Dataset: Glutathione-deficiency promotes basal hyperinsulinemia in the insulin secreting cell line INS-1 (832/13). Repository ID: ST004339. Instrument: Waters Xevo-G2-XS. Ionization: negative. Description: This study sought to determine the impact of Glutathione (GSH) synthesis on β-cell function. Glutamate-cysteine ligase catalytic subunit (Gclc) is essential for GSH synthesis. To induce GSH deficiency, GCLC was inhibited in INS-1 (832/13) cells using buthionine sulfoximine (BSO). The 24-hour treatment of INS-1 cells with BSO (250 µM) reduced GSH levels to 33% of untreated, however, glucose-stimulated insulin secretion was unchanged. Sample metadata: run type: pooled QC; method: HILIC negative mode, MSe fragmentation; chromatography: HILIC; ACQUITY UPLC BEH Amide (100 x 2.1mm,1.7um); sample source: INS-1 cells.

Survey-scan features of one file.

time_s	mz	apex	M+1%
120	924.595	5.5e3	64
120	478.288	3.3e3	-
120	707.468	2.8e3	-
120	398.101	2.6e3	-
120	204.032	2.5e3	-
121	727.519	1.3e4	-
121	898.579	9.3e3	-
121	537.318	7.5e3	35
121	912.594	5.9e3	51
121	287.993	4.7e3	-
121	178.032	3.5e3	-
121	547.304	3.5e3	-
121	169.087	2.9e3	-
121	937.617	2.7e3	-
121	353.205	2.6e3	-
122	299.147	2.9e3	-
122	799.555	7.0e4	-
122	498.289	6.3e4	27
122	533.286	3.6e4	28
122	875.578	7.7e3	-
122	397.332	6.1e3	-
122	215.075	4.7e3	-
122	180.032	4.0e3	-
122	231.122	3.6e3	-
122	435.253	3.4e3	-
122	521.292	2.7e3	-
122	452.277	2.4e3	-
123	531.272	6.4e4	26
123	671.466	6.3e4	49
123	535.303	1.4e4	33
123	646.453	1.2e4	29
123	719.533	9.9e3	-
123	156.011	6.2e3	-
123	137.081	5.0e3	-
123	122.032	4.9e3	-
123	994.634	3.0e3	-
123	708.476	2.9e3	-
123	953.624	2.5e3	-
123	439.343	2.5e3	-
123	420.259	2.4e3	-
123	273.933	2.4e3	-
124	203.028	1.5e4	-
124	189.012	4.4e3	-
124	287.018	3.9e3	-
125	529.254	5.9e3	-
125	263.076	5.7e3	-
125	185.080	3.3e3	-
125	209.090	3.3e3	-
125	523.303	3.2e3	-
125	467.278	2.5e3	-
125	182.988	2.4e3	-
126	173.117	7.7e3	-
126	327.250	7.0e3	-
126	164.034	6.1e3	-
126	591.287	4.9e3	-
126	143.070	4.0e3	-
126	150.055	3.4e3	-
126	949.616	3.4e3	-
126	139.006	2.7e3	-
126	945.603	2.6e3	-
127	228.159	2.6e4	14
127	509.517	7.2e3	-
127	368.282	3.7e3	-
127	577.272	3.2e3	-
129	227.093	3.2e4	-
129	505.257	1.9e4	26
129	243.182	1.1e4	-
129	755.485	9.4e3	-
129	231.976	7.0e3	-
129	409.306	5.4e3	-
129	144.044	4.6e3	-
129	221.028	4.3e3	-
129	135.042	3.5e3	-
129	323.223	3.1e3	-
129	431.149	2.6e3	-
129	234.920	2.5e3	-
130	266.107	1.4e4	-
130	256.958	9.4e3	-
130	927.610	7.0e3	-
130	940.609	7.0e3	-
130	204.050	6.9e3	-
130	214.913	4.9e3	-
130	254.950	4.5e3	-
130	139.111	4.1e3	-
130	170.996	3.4e3	-
130	254.176	3.3e3	-
130	411.316	2.9e3	-
130	517.253	2.7e3	-
130	447.264	2.4e3	-
131	391.285	3.1e4	25
131	916.602	1.8e4	52
131	900.587	1.8e4	-
131	914.591	1.4e4	55
131	495.272	1.2e4	34
131	479.239	1.1e4	-
131	912.587	1.1e4	59
131	369.301	9.5e3	-
131	932.633	7.5e3	-
131	942.616	6.4e3	65
131	222.974	4.7e3	-
131	497.286	4.4e3	-
131	238.989	4.4e3	-
131	473.284	4.1e3	-
131	911.578	3.9e3	-
131	183.102	3.6e3	-
131	503.241	3.5e3	-
131	957.629	3.4e3	-
131	398.102	3.3e3	-
131	233.926	3.1e3	-
131	425.116	2.8e3	-
131	964.626	2.6e3	-
132	918.622	5.5e4	54
132	904.609	4.9e4	-
132	920.636	4.7e4	48
132	906.624	4.4e4	46
132	217.004	2.4e4	-
132	158.060	1.5e4	-
132	863.575	9.3e3	-
132	956.640	6.9e3	-
132	260.069	5.0e3	-
132	958.591	4.6e3	-
132	960.604	4.5e3	73
132	143.106	3.5e3	-
132	176.843	2.5e3	-
133	808.581	5.2e4	41
133	807.576	4.0e4	-
133	888.581	3.1e4	-
133	874.569	2.7e4	-
133	834.600	1.7e4	-
133	873.597	1.4e4	-
133	950.612	1.2e4	55
133	974.618	7.9e3	51
133	949.602	7.8e3	-
133	253.032	7.5e3	-
133	462.296	6.2e3	44
133	477.229	5.2e3	-
133	935.594	5.0e3	-
133	457.364	4.1e3	-
133	1010.629	3.9e3	-
133	986.619	3.8e3	-
133	973.604	3.6e3	-
133	157.122	3.3e3	-
133	465.302	2.5e3	-
134	748.804	6.5e4	-
134	849.577	3.4e4	-
134	848.556	3.2e4	-
134	719.470	3.0e4	-
134	735.506	1.8e4	-
134	733.497	9.4e3	-
134	946.590	8.6e3	61
134	327.232	6.3e3	-
134	342.266	5.6e3	-
134	383.288	5.6e3	-
135	695.467	6.4e4	-
135	823.566	4.7e4	-
135	858.618	2.7e4	37
135	836.548	2.1e4	-
135	303.233	1.4e4	-
135	147.065	1.4e4	-
135	709.485	1.4e4	-
135	924.600	6.8e3	-
135	436.283	6.8e3	-
135	437.288	3.3e3	-
135	642.420	3.3e3	-
135	971.640	2.5e3	-
136	754.541	5.1e4	-
136	784.587	5.0e4	37
136	798.534	4.3e4	-
136	767.049	1.8e4	-
136	693.448	1.1e4	-
136	926.614	1.0e4	-
136	694.461	8.8e3	-
136	708.495	8.0e3	-
136	355.283	6.1e3	-
136	461.270	2.5e3	-
137	742.817	4.0e4	-
137	445.271	1.1e4	-
137	480.309	9.6e3	-
137	455.241	7.3e3	-
137	580.306	6.6e3	41
137	506.325	5.9e3	-
137	683.468	4.6e3	-
137	128.016	4.1e3	-
137	215.075	3.8e3	-
137	349.234	3.2e3	-
137	301.015	2.6e3	-
138	698.490	6.4e4	-
138	818.878	6.2e4	-
138	744.831	5.2e4	-
138	200.129	3.2e4	12
138	669.449	2.2e4	65
138	732.500	2.0e4	-
138	341.271	1.5e4	-
138	685.483	1.5e4	-
138	900.594	1.4e4	-
138	735.488	1.0e4	-
138	170.081	9.9e3	-
138	886.582	9.6e3	-
138	480.304	8.9e3	-
138	899.591	6.2e3	-
